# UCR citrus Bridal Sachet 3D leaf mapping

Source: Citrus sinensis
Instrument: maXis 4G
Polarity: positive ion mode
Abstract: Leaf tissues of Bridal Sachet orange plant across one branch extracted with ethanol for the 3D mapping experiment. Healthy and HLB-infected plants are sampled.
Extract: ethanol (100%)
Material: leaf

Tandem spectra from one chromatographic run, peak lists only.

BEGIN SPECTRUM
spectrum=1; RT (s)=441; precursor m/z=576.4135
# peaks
576.416;1000
559.381;572
277.216;203
560.384;146
233.189;128
121.065;120
191.102;103
133.080;97
400.982;97
221.134;92
234.200;90
447.254;87
89.063;82
147.073;82
491.100;82
554.255;82
321.935;77
449.256;74
177.124;72
207.171;72
211.140;69
331.969;69
485.425;69
512.023;69
547.054;69
165.093;64
388.841;64
278.219;62
END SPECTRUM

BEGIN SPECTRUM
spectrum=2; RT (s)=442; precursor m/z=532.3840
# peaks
532.392;1000
515.366;715
233.191;418
133.086;216
403.237;216
177.106;168
202.054;155
277.228;142
516.370;142
165.096;138
322.235;138
398.930;138
321.248;129
473.096;129
463.449;125
217.028;121
89.061;116
121.061;116
163.046;116
122.065;108
239.135;108
315.187;108
529.831;103
202.109;99
424.945;99
251.087;95
422.302;95
499.509;95
END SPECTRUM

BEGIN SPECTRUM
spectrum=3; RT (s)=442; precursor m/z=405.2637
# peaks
405.264;1000
188.101;136
260.867;121
150.903;110
359.910;110
207.055;103
225.060;96
403.205;96
293.136;92
390.273;92
202.040;88
295.169;88
237.967;74
286.934;74
373.090;70
362.876;59
179.083;44
END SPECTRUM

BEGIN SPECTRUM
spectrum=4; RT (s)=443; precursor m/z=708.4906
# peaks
708.495;1000
233.195;213
278.221;210
691.469;185
692.483;145
368.904;94
269.182;91
277.230;85
248.997;82
234.193;77
419.240;77
598.485;77
135.116;74
371.972;71
192.875;68
412.849;68
558.793;68
693.490;68
134.083;62
175.099;62
209.106;62
496.337;62
309.207;60
150.057;57
413.923;57
455.951;57
290.975;54
341.194;54
END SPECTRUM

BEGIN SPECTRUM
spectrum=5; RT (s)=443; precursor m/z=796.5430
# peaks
796.547;1000
233.183;327
177.110;221
131.065;152
369.916;147
90.059;134
133.094;129
291.194;124
740.358;124
792.352;124
151.043;115
581.317;106
130.075;101
208.957;97
391.279;97
436.946;97
354.230;92
794.444;92
121.059;88
132.068;88
348.058;88
672.695;83
705.019;83
724.102;83
735.516;83
648.744;78
660.654;78
630.112;65
END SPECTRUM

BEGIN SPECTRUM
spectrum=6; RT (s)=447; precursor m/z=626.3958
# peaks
155.066;1000
200.938;509
288.876;491
172.074;456
149.085;421
230.108;421
321.249;421
623.046;421
217.066;403
391.188;403
171.066;386
380.010;386
553.285;386
228.894;368
426.959;368
468.311;368
623.408;368
287.143;333
403.436;333
624.373;333
378.868;316
493.133;316
216.878;298
311.953;298
333.182;281
565.865;281
584.843;281
258.914;263
END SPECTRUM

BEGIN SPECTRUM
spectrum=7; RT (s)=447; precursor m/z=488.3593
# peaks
471.331;1000
488.363;502
89.057;281
277.216;225
359.214;225
209.117;195
233.192;176
121.063;172
121.044;157
165.085;131
472.341;131
255.963;120
337.179;120
416.095;120
301.720;109
332.930;109
304.194;105
177.113;97
221.137;97
413.956;97
310.106;90
339.098;90
232.869;86
321.231;86
441.491;82
150.065;79
315.166;79
149.000;75
END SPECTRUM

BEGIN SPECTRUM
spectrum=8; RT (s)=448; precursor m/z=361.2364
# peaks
361.238;1000
235.003;231
327.132;163
250.977;144
169.016;120
296.996;120
194.995;115
316.975;101
226.961;82
357.103;77
END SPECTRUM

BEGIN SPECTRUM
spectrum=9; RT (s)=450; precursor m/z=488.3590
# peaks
471.335;1000
488.366;645
359.211;480
277.217;352
133.082;335
165.090;285
177.111;232
89.054;215
121.060;178
471.385;171
472.340;148
144.072;121
383.469;101
233.148;97
453.759;97
481.304;91
93.064;87
211.132;87
360.215;87
407.189;87
404.115;84
405.404;84
209.115;81
233.195;81
282.182;81
327.208;77
359.171;77
464.247;77
END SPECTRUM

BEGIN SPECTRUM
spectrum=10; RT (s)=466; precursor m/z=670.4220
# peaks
670.425;1000
597.325;45
127.033;30
359.205;27
667.482;27
331.172;25
419.243;23
271.154;17
392.200;17
667.134;16
259.118;16
215.082;15
218.077;15
283.170;14
END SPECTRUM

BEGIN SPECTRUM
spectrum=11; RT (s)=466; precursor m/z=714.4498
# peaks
714.449;1000
215.085;51
711.487;48
479.247;43
199.093;38
331.164;32
710.501;31
155.064;30
391.195;29
435.226;26
133.083;26
259.204;26
171.065;21
507.282;21
127.028;20
602.314;20
375.207;20
234.189;18
306.123;18
642.355;17
215.114;16
243.123;16
129.038;14
END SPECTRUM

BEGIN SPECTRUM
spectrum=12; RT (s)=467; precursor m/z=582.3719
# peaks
582.371;1000
218.082;24
509.268;20
553.993;19
199.086;19
155.064;18
188.069;18
144.038;17
171.059;17
233.130;16
243.112;16
262.110;16
232.090;15
331.169;15
215.091;14
233.059;14
525.297;14
END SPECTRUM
